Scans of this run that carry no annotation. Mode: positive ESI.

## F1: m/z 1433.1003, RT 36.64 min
685.6444 2
703.6064 60
717.6023 3
730.5801 75
744.5825 9
833.8324 1
854.6572 1
913.6476 100
914.5515 2
1374.1787 2

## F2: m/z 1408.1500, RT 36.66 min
367.2130 2
686.6835 3
703.6174 53
704.6182 100
705.6266 69
718.6857 5
719.6393 2
886.7709 28
887.6814 67
888.6810 54

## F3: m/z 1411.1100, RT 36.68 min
703.6243 47
704.6409 87
705.6383 40
706.6339 48
707.6081 81
708.5897 57
721.7238 13
889.6910 40
890.6959 100
891.6659 92

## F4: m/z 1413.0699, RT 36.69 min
706.5918 100
707.5988 98
708.6263 3
720.6183 13
721.6310 13
889.6477 5
890.6710 8
891.6833 4
892.6826 3
1354.1724 6

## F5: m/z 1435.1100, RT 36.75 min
703.6057 61
704.6401 6
717.6479 4
730.6362 5
731.5947 11
732.5846 88
746.5724 9
913.6349 5
914.7010 13
915.6633 100

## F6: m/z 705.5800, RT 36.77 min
124.9998 1
184.0730 100
185.0767 29
186.0774 10

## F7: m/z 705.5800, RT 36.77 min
184.0737 100
185.0627 31
186.0578 14
687.7441 19

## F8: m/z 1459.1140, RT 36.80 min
685.6641 2
703.6054 59
717.7335 3
756.5969 98
757.6023 2
770.6307 9
880.7411 2
886.7617 1
939.6553 100
940.4441 3

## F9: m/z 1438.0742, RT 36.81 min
706.5853 88
707.6108 6
720.6627 10
732.5823 100
733.6833 7
734.5809 8
746.6115 16
915.6627 6
917.7844 7
1379.1316 6

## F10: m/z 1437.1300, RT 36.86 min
703.6007 38
704.6200 58
705.6260 36
731.6772 28
732.5844 39
733.6122 80
734.5981 57
915.6547 39
916.6796 100
917.6846 80

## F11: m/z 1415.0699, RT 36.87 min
706.6014 42
707.5869 97
708.5892 100
709.5858 43
720.6737 6
721.6290 14
722.6683 12
723.6064 6
891.6614 9
1356.0741 8

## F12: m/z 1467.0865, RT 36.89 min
703.7069 68
706.6915 20
707.6240 25
733.5876 52
734.6675 43
735.7799 17
760.7370 38
761.6814 30
764.6884 100
947.6503 90

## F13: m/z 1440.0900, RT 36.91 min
706.5707 60
707.5953 91
708.6005 50
721.5981 14
732.5983 54
733.6046 100
734.6200 68
747.6395 12
748.6420 9
1381.1257 10

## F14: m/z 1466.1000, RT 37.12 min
732.6511 57
733.6534 100
734.6642 63
746.6605 9
747.6597 16
748.7328 9
760.6620 6
916.7357 5
917.7244 5
1407.1890 7

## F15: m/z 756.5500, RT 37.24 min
184.0325 100
496.3401 1
571.5200 1
572.4921 7
573.5793 4
615.5736 1
695.5209 4
696.5152 40
697.5180 28

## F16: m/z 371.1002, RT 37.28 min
91.0573 16
149.0445 4
167.0545 1
266.9980 4
268.9778 7
281.0508 4
285.0091 100
299.0609 7
339.0352 2
355.0692 17

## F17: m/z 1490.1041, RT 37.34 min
732.6090 87
733.7084 5
746.6422 12
757.7607 4
758.6476 100
772.6537 15
783.6564 3
915.8003 5
941.7634 5
1431.1815 4

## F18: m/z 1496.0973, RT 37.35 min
706.6583 5
732.5757 87
746.6417 11
764.5947 100
765.5262 2
778.6304 12
790.7490 8
915.7021 5
947.7094 3
1437.1796 6

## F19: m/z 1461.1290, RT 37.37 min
703.6136 55
704.6573 2
717.7327 3
728.6868 3
729.6707 5
757.7274 3
758.6321 81
772.6487 9
940.8081 3
941.7097 100

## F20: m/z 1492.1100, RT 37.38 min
732.5963 65
733.6080 96
734.6086 45
747.6616 13
758.6427 52
759.6223 100
760.6211 73
773.7069 14
774.6586 11
1433.1305 11

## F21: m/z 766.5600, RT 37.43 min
184.0050 100
184.9864 19
186.0171 5
524.3064 2
525.3525 5
526.3640 4
623.6595 2
624.5844 4
625.5694 31
707.5249 3

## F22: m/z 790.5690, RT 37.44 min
184.0473 35
506.3904 1
524.3359 3
605.6000 100
649.5553 12

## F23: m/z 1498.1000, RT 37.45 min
732.6184 79
733.5831 94
734.6086 57
747.6835 19
764.6326 78
765.6406 98
766.6841 100
778.7834 11
792.6620 11
915.7120 12

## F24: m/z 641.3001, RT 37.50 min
249.2101 4
267.2317 76
340.0076 25
420.3159 2
528.4267 2
583.4031 3
584.3638 26
585.4538 12
623.4368 8
624.3170 100

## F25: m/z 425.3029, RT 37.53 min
175.1138 9
203.1331 36
204.1127 4
233.1732 7
243.0992 4
257.1071 28
313.1719 20
368.3018 5
369.2736 100
407.3242 5

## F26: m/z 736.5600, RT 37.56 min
143.8588 2
176.2233 2
184.0729 100
185.0767 40
186.0773 43
187.0814 10
296.2388 2
450.4605 3
591.0417 3
670.2182 2

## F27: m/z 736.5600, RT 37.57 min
184.0240 100
185.0156 56
186.0197 55
187.0173 15
188.0696 3
497.3794 1
595.5079 4
677.4736 3
718.6076 2

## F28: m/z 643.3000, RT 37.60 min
267.2401 42
268.2994 12
269.2035 14
340.0214 5
341.1105 4
341.9948 10
586.4147 5
587.3864 2
624.5150 3
626.1995 100

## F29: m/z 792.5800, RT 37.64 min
183.9895 100
184.9957 13
185.9818 4
525.4152 5
605.5452 6
606.5869 8
607.5612 41
623.5344 7
651.5516 8
733.5193 4

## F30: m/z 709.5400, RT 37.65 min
125.0002 1
184.0730 100
185.0767 38
186.0773 28
186.9109 1
187.0805 4
218.8532 1
630.8920 1

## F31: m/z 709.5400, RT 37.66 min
184.0208 100
185.0001 43
186.0011 34
187.0148 5
625.4532 5
653.5122 2
691.5849 2

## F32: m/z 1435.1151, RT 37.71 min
685.6179 3
703.6071 60
717.7105 3
732.6006 78
733.5417 2
746.6693 8
835.6555 1
856.7229 1
915.6838 100
1376.1935 2

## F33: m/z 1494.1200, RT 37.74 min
732.6195 27
733.6418 71
734.6276 87
735.6393 64
736.7365 18
758.6671 19
759.6552 67
760.6445 100
761.6570 84
762.6650 29

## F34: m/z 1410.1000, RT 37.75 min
678.5875 100
703.6375 58
704.6469 64
706.5771 83
707.5920 68
732.6097 73
746.6468 13
889.6462 73
890.6552 95
915.7244 10

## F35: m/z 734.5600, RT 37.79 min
184.0356 100
185.0327 31
186.0378 12

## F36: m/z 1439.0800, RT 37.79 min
706.5797 86
707.5531 81
720.6385 16
721.5918 11
732.5571 89
733.5793 100
746.6103 14
747.6559 13
916.6934 7
1380.1191 13

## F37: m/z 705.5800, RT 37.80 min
184.0608 100
185.0307 35
186.0671 15
687.7035 17

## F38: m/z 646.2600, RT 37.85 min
267.2949 14
268.2468 25
269.1928 26
270.3199 11
281.2507 44
589.4221 21
590.4911 15
627.5143 26
628.3823 100
629.3366 83

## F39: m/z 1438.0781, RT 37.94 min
705.7535 3
706.6194 92
720.6315 12
732.6002 100
733.6461 4
746.6208 14
889.6383 5
915.6709 5
917.6583 3
1379.1503 6

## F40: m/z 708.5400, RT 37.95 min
124.9997 2
184.0730 100
185.0767 26
186.0775 13

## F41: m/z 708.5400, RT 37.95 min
184.0268 100
185.0357 33
186.0361 15

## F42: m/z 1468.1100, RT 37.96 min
732.6785 27
733.6600 81
734.6285 100
735.6264 78
736.6082 30
747.6617 11
748.6439 15
749.6893 12
918.7305 8
1409.2402 9

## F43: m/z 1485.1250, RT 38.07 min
703.6486 54
732.7304 5
733.6868 4
752.6200 5
753.6362 4
782.6706 96
783.7468 3
796.6945 9
965.7263 100
966.5363 3

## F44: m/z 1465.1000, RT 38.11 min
706.6628 5
732.6007 99
733.5975 100
734.2916 5
746.6266 13
747.6372 14
758.6898 5
915.6503 5
916.6821 7
1406.1434 6

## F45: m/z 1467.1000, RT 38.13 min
732.6344 38
733.6515 100
734.6227 95
735.6693 39
747.7290 12
748.7855 10
749.6996 7
760.7313 6
917.8260 6
1408.2595 8

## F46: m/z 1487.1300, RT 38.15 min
703.6721 31
704.6580 61
705.6428 37
782.7225 62
783.6344 100
784.7186 49
941.8019 29
965.7095 29
966.7201 70
967.7338 75

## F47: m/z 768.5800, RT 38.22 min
184.0228 100
185.0177 23
186.0173 7
627.5935 10
709.5743 1
750.8138 1

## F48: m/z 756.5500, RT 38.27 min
184.0104 100
551.6333 2
571.4944 3
572.5334 16
573.6076 18
615.5928 4
695.5706 8
696.5458 81
697.5281 97
698.1659 5

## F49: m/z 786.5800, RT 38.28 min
120.9662 2
124.9998 4
164.0085 2
184.0733 100
185.0770 26
186.0777 22
187.0811 5
645.4863 2

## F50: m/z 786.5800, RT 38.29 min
183.9962 100
185.0016 34
186.0206 26
187.0212 6
283.2148 3
601.6162 3
645.5214 38
663.5988 3
727.5222 13
743.5026 43

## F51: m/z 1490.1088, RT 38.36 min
707.6620 2
732.6182 90
746.6276 14
758.6230 100
772.6518 15
783.6985 2
784.6066 2
915.6886 5
941.7228 6
1431.2203 7

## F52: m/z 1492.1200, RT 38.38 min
732.6428 57
733.6241 96
734.6179 48
747.6520 16
758.7592 58
759.6520 100
760.6415 66
773.7704 17
774.7477 8
1433.1663 17

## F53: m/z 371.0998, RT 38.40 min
91.0573 18
129.0540 2
149.0448 4
266.9979 4
268.9774 8
281.0497 5
285.0090 100
299.0613 9
339.0360 2
355.0688 11

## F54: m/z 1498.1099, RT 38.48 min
716.7136 3
732.6321 48
746.6592 10
765.7214 3
766.6556 100
780.6667 10
792.7021 6
915.7670 7
949.6621 3
1439.2299 5

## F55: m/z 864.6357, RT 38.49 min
184.0731 33
256.2642 9
266.2853 7
284.2948 16
302.3052 5
522.5233 100
540.5321 6
677.6554 4
753.8884 4
806.0134 4

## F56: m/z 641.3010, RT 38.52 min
137.1055 1
249.2968 3
267.2747 76
340.0159 22
622.3990 1
624.2571 100

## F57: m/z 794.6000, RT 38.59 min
183.9870 100
184.9782 19
185.9808 5
508.4382 1
509.4854 1
611.5595 1
651.5513 4
652.5500 3
653.5773 18

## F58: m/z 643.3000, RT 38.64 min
267.2640 34
268.2469 9
340.0161 5
341.1289 6
342.1017 12
502.5908 2
545.7296 1
586.5090 3
624.5147 4
626.2578 100

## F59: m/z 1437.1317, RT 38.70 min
679.6816 2
704.6160 5
705.6313 64
719.6634 5
732.5998 100
733.5773 6
746.6342 7
915.6346 86
916.6818 4
1378.1586 3

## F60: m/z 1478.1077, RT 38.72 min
720.6013 84
732.6892 13
734.6241 11
746.6140 19
758.6342 100
760.6731 4
772.7432 15
903.6952 3
941.8350 4
1419.1895 7

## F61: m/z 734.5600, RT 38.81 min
184.0392 100
185.0366 32
186.0107 11
350.2408 9
364.3149 1
385.2773 4
716.5377 2

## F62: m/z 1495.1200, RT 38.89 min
734.6696 40
735.6489 50
736.7114 98
737.7543 49
758.6278 53
759.6318 100
761.7338 45
762.5801 55
790.7495 57
973.8613 57

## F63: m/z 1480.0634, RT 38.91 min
720.6291 48
721.6636 73
722.6794 37
734.7098 16
747.6290 14
748.6440 13
758.6385 59
759.6351 100
760.6568 63
773.7490 12

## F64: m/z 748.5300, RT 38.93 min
184.0243 18
185.0240 5
359.2662 28
361.2772 8
362.2376 16
387.3099 7
388.2822 31
390.2756 100
607.6430 5
730.5792 21

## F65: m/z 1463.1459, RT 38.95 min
704.7117 2
705.6418 64
719.6804 4
758.6177 100
759.6230 3
772.6049 7
888.7479 2
941.7128 87
942.6472 2
1404.1844 3

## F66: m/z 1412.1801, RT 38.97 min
705.6303 48
706.6216 100
707.6229 52
719.7520 2
720.6541 4
721.7240 3
809.7227 1
888.7238 16
889.7084 49
890.7003 44

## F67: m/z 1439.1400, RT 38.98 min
705.6678 37
706.6680 83
707.6389 51
732.6199 76
733.6311 100
734.6206 56
747.6561 11
915.7054 30
916.7046 85
917.7070 71

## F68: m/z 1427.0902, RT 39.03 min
705.6893 40
706.6929 89
707.6577 67
720.6924 76
721.6847 100
722.7208 39
903.7726 27
904.7296 90
905.6923 72
1368.1565 11

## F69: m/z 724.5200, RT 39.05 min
267.2384 3
359.2628 19
360.2666 31
361.2741 23
364.2732 70
365.2616 100
366.2737 54
583.5690 4
668.4034 12
706.5823 35

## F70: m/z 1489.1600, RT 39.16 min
705.6606 52
706.6687 4
782.7518 5
783.7009 6
784.6699 100
798.6848 8
887.7981 3
888.7008 3
967.6865 96
1430.1913 3

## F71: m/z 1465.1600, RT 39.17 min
705.6442 31
706.6555 65
707.6517 41
732.6078 23
758.6613 50
759.6372 100
760.6320 60
941.7020 28
942.7275 82
943.7238 67

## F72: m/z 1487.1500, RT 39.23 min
703.7374 6
705.6369 56
728.7009 3
780.6517 3
781.6998 3
782.6488 100
784.6403 10
796.6438 8
965.6888 90
967.8060 12

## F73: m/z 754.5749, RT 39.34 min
184.0269 67
184.8136 2
549.5809 1
571.5258 20
599.5671 5
612.6229 1
613.5653 26
630.5138 2
695.5391 100
696.7254 1

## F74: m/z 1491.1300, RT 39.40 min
706.6702 38
732.5911 80
733.6854 69
758.6175 92
759.6393 100
784.6243 37
785.6497 90
786.6609 44
968.7601 64
969.7885 43

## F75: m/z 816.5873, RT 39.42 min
184.0243 100
184.7985 2
506.4017 4
550.3730 17
605.6679 1
631.6136 19
675.6053 16
756.5468 2
757.6298 1
798.6967 2

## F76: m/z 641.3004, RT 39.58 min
249.2128 4
267.2406 69
340.0051 21
529.5328 1
584.4149 4
585.5139 9
622.9308 4
624.2671 100

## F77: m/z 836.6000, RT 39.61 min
184.0457 100
185.0234 20
185.9740 4
508.4609 1
522.3790 1
523.5196 2
651.6011 52
705.7847 2
818.7032 1

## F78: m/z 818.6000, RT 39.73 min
184.0373 100
185.0219 20
186.0485 3
506.4177 2
507.4410 2
550.3864 5
551.3853 11
552.3919 4
633.6489 11
759.5967 2

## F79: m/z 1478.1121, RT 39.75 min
720.6072 88
732.5905 44
734.6127 14
746.5970 50
758.5894 100
760.5776 7
772.6226 14
903.6847 6
941.7019 5
1419.0933 8

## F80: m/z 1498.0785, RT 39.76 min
690.5809 75
706.6726 33
707.6617 29
732.6960 29
740.6194 25
758.6777 20
766.6707 47
791.6847 41
792.7083 49
808.7271 100

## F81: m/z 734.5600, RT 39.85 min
184.0429 100
185.0380 28
186.0208 12
350.2262 3
716.4719 2

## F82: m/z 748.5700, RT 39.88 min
95.0855 1
119.0855 1
124.9996 2
131.0854 1
184.0732 100
185.0768 25
186.0778 11
292.2995 3
359.2573 6
390.2758 4

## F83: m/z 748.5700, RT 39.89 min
184.0325 39
185.0253 12
186.0263 6
359.2617 30
361.2948 5
388.2714 16
390.2664 100
390.8921 4
607.5538 5
730.5819 17

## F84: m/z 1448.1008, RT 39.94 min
690.6295 82
704.6433 11
716.7367 6
732.6257 6
746.7759 2
758.6656 100
772.6674 14
873.7307 4
941.8436 7
1389.1865 6

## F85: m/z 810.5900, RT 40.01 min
184.0331 100
185.0151 14
186.0261 3
463.2756 1
506.3243 1
528.2849 4
625.5703 2
669.6715 1

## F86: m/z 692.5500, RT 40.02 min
184.0083 100
185.0323 25
186.0308 11
450.3362 1
451.3280 3
452.3246 3
551.6053 3
636.4604 7

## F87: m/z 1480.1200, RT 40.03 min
690.6414 68
721.6556 38
733.6696 51
734.6600 36
746.6886 38
747.7003 56
748.6781 34
759.6692 44
760.6977 35
790.6762 100

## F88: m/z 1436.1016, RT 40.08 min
690.5773 89
704.6357 13
716.6503 7
720.6935 8
746.5947 100
760.6326 14
775.6752 3
873.6263 4
929.7467 8
1377.1770 6

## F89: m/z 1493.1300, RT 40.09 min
733.6843 4
746.6313 100
747.6376 97
759.6390 4
760.7068 18
761.6390 15
772.7211 4
773.6658 5
930.7467 8
1434.3092 7

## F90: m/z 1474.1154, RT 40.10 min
690.5967 68
704.7073 7
716.7061 20
758.6167 22
772.7153 4
784.6549 100
798.7583 12
873.7936 5
967.7778 6
1415.2198 6

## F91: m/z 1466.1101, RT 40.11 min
720.5928 90
721.6179 88
734.6595 16
735.7148 17
746.6302 100
747.6418 99
760.7657 13
761.7335 16
930.7793 6
1408.1868 12

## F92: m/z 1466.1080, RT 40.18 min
720.6414 82
732.6774 4
733.6268 7
734.6320 19
746.6490 100
747.6458 3
760.6578 14
903.7029 6
929.7397 6
1407.2306 6

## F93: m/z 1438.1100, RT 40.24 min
690.6172 47
691.6033 88
692.6107 64
706.6429 24
732.6846 22
746.6172 84
747.6329 100
748.6636 66
761.6355 21
1379.1906 14

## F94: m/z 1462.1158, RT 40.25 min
690.6239 40
704.6798 10
716.6262 100
730.6530 15
746.6059 89
760.5450 15
772.6422 51
786.6494 6
929.8197 11
1403.2231 8

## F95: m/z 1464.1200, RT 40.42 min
692.6197 32
717.6212 54
718.6371 100
732.6245 53
746.6265 74
747.6398 63
748.7151 36
758.6346 32
772.6608 42
773.6355 32

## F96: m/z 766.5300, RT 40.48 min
95.0855 3
109.1011 2
119.0854 2
121.1011 2
133.1010 2
184.0731 100
203.1791 2
265.2518 2
339.2889 16
625.5183 12

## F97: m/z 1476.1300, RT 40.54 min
691.5922 22
692.6558 100
718.6232 27
758.6376 29
759.6626 18
760.6261 21
784.6648 83
785.6376 37
786.6726 26
798.7533 17

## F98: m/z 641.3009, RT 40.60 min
249.2151 3
267.2313 73
283.3083 2
340.0027 22
529.4043 7
570.6844 7
584.4326 4
585.4745 69
622.6008 3
624.2183 100

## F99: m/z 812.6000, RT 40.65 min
184.0262 100
184.9991 21
186.0152 5
605.6701 2
627.5862 10
671.5670 3
725.5473 2
753.5337 10
769.5511 3
794.6350 2

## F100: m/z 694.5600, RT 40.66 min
184.0456 100
185.0486 33
186.0644 14
233.1691 2
234.1770 3
235.1767 2
582.4696 2
637.5186 6
638.4827 30
677.5989 2

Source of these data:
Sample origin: Homo sapiens
Acquired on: LTQ Orbitrap Velos
Preparation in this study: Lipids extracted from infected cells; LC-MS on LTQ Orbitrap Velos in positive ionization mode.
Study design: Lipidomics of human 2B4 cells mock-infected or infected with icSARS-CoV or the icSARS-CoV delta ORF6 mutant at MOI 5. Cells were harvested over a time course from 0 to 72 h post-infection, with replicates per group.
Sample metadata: treatment: mock infection; dose: MOI 5; material: cells; method: lipidomics, positive ionization, LTQ Orbitrap Velos; strain: 2B4; time: 60 h post-infection
Title: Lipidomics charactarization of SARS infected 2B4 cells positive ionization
